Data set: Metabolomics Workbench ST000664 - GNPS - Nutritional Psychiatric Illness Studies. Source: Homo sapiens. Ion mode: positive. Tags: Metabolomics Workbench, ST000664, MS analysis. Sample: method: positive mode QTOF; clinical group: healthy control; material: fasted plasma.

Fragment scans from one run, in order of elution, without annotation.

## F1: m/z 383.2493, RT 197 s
323.225 100
341.235 20
383.253 32

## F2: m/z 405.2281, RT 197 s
59.061 6
123.113 3
195.033 10
211.174 2
321.277 6
323.224 51
327.284 7
341.233 13
345.214 10
405.229 100

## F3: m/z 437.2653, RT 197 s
59.062 100
184.071 13
338.210 18
381.230 25
402.347 13
420.321 7

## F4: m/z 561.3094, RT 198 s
217.017 100
367.284 7
561.309 24

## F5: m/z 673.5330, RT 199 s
329.241 100
367.280 16
389.263 4
673.532 59

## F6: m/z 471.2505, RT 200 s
195.031 6
328.290 29
411.032 1
411.243 4
411.294 2
436.288 19
436.357 5
436.380 4
436.398 4
454.232 2
454.279 3
454.301 8
454.405 6
471.253 100

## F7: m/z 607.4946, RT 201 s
323.224 86
341.232 14
607.496 100

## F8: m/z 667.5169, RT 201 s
195.039 2
309.209 13
323.227 47
327.219 2
341.237 10
383.246 4
383.264 6
401.262 2
607.495 47
625.498 2
667.515 100

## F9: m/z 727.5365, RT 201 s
309.210 16
323.226 22
383.249 14
443.268 27
607.497 23
667.513 100
727.547 15

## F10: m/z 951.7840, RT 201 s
323.224 5
607.492 12
667.512 100
891.762 9
951.794 15

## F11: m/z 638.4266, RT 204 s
59.063 25
195.035 7
253.088 18
518.253 3
582.242 2
638.421 100

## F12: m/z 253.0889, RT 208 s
59.063 39
116.968 67
134.978 6
195.036 100
253.090 9

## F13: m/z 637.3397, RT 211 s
59.063 1
165.030 2
241.060 1
297.126 2
353.186 9
469.150 1
525.174 1
525.215 4
579.427 1
581.225 1
581.274 17
601.413 1
628.952 2
637.338 100

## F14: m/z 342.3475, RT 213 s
59.063 100
342.343 18

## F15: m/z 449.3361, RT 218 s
59.063 95
153.127 5
195.038 6
279.229 11
449.337 100

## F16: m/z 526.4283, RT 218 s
89.058 8
133.087 13
177.110 4
184.079 3
217.020 2
239.149 3
327.200 35
406.228 5
415.046 2
466.349 4
491.054 2
491.382 2
508.374 5
509.398 13
509.440 6
526.427 100

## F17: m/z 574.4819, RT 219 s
277.216 17
279.232 21
473.359 9
521.430 5
539.447 17
557.453 100
574.479 68

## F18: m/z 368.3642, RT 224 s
59.063 100
149.023 5
368.360 36

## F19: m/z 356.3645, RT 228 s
59.063 100
161.098 12
249.184 5
253.135 7
338.343 12
339.179 6
339.322 12

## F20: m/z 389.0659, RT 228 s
116.968 26
195.035 100
371.053 23
389.063 5

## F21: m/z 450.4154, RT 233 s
59.063 14
89.061 9
133.088 5
151.098 16
347.315 100
415.359 27
433.384 40

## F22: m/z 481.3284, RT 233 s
169.026 8
195.037 6
224.071 5
271.258 6
327.290 100
421.262 12
446.372 4
463.312 6
481.326 24

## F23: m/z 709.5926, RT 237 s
117.090 9
175.131 10
233.176 6
291.216 4
425.312 100
692.559 36
709.597 42

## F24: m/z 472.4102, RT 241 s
57.073 6
59.063 55
191.185 3
223.213 3
329.963 5
373.384 7
391.381 5
391.397 20
409.399 33
411.248 5
412.034 6
413.266 27
429.243 4
437.384 10
437.404 18
455.411 9
472.410 100

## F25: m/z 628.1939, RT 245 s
207.031 5
223.064 25
267.000 17
281.051 20
297.081 10
341.018 17
355.070 98
371.101 100
429.088 15
445.120 28
593.155 7
611.169 4
628.193 58

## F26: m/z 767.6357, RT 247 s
117.091 4
175.132 8
233.174 7
291.217 4
483.350 100
750.601 26
767.633 49

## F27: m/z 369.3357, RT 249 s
55.059 6
57.077 9
59.064 56
85.067 34
85.106 6
173.131 5
285.271 7
324.325 100
327.075 26
334.207 19

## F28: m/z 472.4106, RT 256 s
59.063 56
59.084 3
219.208 3
338.253 2
391.395 5
409.394 12
413.261 17
455.396 4
472.408 100

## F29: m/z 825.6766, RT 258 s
175.133 8
233.174 6
291.216 5
541.393 100
808.646 33
825.674 64

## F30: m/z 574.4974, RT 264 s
359.296 5
401.412 11
419.423 27
437.434 58
465.431 23
521.436 10
539.456 26
557.462 100

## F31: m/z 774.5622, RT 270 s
184.073 21
756.550 44
774.555 100

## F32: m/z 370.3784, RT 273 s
59.063 100
121.074 5
123.113 4
232.980 4
293.008 7
296.307 4
312.326 6
325.330 7
335.184 5
335.275 4
335.296 6
353.337 24
370.377 52

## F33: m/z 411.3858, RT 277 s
109.101 18
149.024 6
217.017 100
338.341 46
393.367 7
394.230 8
411.381 27

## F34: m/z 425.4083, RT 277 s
88.077 100
239.001 5
321.001 7
408.350 14
408.401 4
425.412 48

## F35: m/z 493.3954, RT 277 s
59.063 49
195.035 29
217.013 22
363.157 37
364.183 47
420.247 15
433.024 15
476.305 31
493.393 100

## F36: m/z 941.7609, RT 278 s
175.132 7
233.174 5
291.216 4
657.473 100
924.729 29
941.753 91

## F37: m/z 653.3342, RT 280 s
147.025 2
184.072 1
189.031 1
256.958 1
353.182 2
361.103 2
383.194 2
391.112 2
401.204 1
417.159 1
447.171 14
459.389 3
526.464 2
544.477 2
597.263 1
636.365 1
636.525 1
653.332 100

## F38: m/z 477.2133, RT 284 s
215.143 10
223.051 15
243.175 4
271.206 20
279.115 28
305.033 15
335.177 57
361.096 41
417.158 100

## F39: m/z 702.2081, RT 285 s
149.044 4
207.035 4
223.063 12
265.023 4
266.998 11
281.051 19
297.078 11
341.020 23
355.070 50
371.098 55
429.086 41
445.120 34
519.125 4
643.288 17
644.285 14
667.169 12
667.198 3
702.216 100

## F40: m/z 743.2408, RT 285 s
59.062 14
122.082 8
123.090 2
576.985 1
621.445 1
624.426 1
643.262 2
661.249 3
683.506 5
743.239 100

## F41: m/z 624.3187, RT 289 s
223.052 2
224.055 3
225.058 1
272.208 2
273.214 2
279.114 1
280.119 2
281.121 2
336.180 3
337.182 2
455.129 4
456.128 3
510.190 3
511.191 11
512.192 18
567.254 5
568.254 14
624.318 100

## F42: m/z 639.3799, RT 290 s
223.052 7
224.055 4
271.206 5
272.209 7
279.115 8
280.118 6
335.178 9
336.181 11
453.123 9
454.126 13
509.184 20
510.187 31
565.247 10
566.249 40
621.309 6
622.311 100
623.947 5

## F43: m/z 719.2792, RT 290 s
184.074 28
367.094 1
659.250 3
701.560 2
719.276 100

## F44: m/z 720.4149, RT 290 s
83.087 1
100.113 10
184.074 7
185.078 1
565.255 1
621.309 7
702.556 1
720.415 100

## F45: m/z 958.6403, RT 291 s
509.184 9
565.247 11
621.311 100
958.641 47

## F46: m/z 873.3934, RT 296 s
59.063 9
195.035 29
253.089 92
679.360 100
873.394 12

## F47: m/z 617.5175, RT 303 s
59.063 4
237.090 1
314.291 1
319.209 1
372.246 1
423.345 1
432.313 1
484.378 1
529.266 1
566.345 1
582.383 2
582.498 1
599.429 1
600.368 1
600.454 3
615.563 2
617.515 100

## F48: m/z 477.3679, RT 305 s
59.063 69
193.011 3
195.032 3
279.112 8
335.176 5
373.146 3
417.157 12
417.172 5
445.355 8
460.280 10
477.373 100

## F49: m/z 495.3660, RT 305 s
125.060 14
153.054 24
169.049 4
419.354 100
419.388 6
495.371 64

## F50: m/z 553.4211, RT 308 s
59.062 88
195.039 8
279.233 21
391.399 12
471.437 13
517.464 41
518.481 10
535.485 52
553.415 100

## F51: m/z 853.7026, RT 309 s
117.091 4
175.132 10
233.176 8
291.216 5
541.392 100
835.603 5
836.679 46
853.709 81

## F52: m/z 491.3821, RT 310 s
59.062 72
379.159 3
491.381 100

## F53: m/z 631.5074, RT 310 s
195.036 5
253.089 6
302.192 6
358.248 34
376.257 100
512.423 12
530.427 6
614.480 34
614.512 7
631.511 52

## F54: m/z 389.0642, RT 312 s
116.968 26
195.036 100
371.055 20

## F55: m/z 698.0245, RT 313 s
474.472 5
514.456 87
515.462 29
638.449 100
639.454 43
698.023 9

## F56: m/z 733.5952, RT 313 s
184.073 33
675.541 100
733.590 13

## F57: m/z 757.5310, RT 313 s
514.462 12
638.453 22
697.518 100
757.535 24

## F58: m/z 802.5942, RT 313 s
184.073 46
608.462 15
608.502 4
638.456 6
661.542 5
698.515 5
742.512 5
784.585 100

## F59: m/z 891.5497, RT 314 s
638.449 15
697.524 100
891.553 18

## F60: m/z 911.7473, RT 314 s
175.132 7
233.174 5
349.259 4
599.434 100
894.721 33
911.749 79

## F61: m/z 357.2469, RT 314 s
59.066 11
86.102 6
93.072 9
118.922 14
135.925 12
136.931 8
162.946 67
180.956 9
184.070 20
222.022 22
236.239 47
240.032 9
264.268 24
296.999 10
339.261 6
340.354 8
340.376 11
348.243 100

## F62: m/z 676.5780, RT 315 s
184.074 100
185.077 29
658.535 5

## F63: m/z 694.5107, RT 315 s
184.075 2
448.780 2
474.467 7
492.478 8
579.532 23
610.389 1
654.429 3
664.981 7
692.297 1
694.516 100

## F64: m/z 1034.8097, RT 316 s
514.467 4
638.432 6
638.452 14
697.527 100
698.524 8
1034.798 41

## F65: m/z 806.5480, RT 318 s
184.074 25
550.348 2
660.462 3
661.466 40
689.461 2
690.469 5
693.453 2
706.465 4
760.548 2
806.553 100

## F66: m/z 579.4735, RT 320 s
59.063 18
307.297 2
427.356 3
429.375 14
445.366 29
485.403 2
503.411 17
521.417 10
525.468 4
526.468 7
543.470 4
544.473 4
547.529 3
561.456 2
561.479 5
562.479 3
562.504 3
579.473 100

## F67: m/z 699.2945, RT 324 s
184.072 100
516.484 8
638.439 28
638.466 18
640.482 28
664.472 9
675.547 66
697.523 77

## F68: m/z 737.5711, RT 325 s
184.073 35
185.075 4
678.506 6
679.510 100
737.577 87

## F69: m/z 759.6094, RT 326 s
184.073 26
701.559 100
759.609 15

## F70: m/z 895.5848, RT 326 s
184.073 19
701.556 100
895.588 20

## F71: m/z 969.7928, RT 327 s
117.092 4
175.130 6
233.172 7
349.258 3
657.471 77
821.573 4
952.735 9
952.768 20
969.788 100

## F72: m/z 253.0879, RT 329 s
59.063 45
116.968 68
134.978 6
195.037 100

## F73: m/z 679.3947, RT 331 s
59.062 22
184.072 100
185.076 24
186.078 6
621.336 6
621.360 4

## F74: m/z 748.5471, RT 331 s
184.073 27
185.074 2
689.554 3
690.559 35
748.546 100
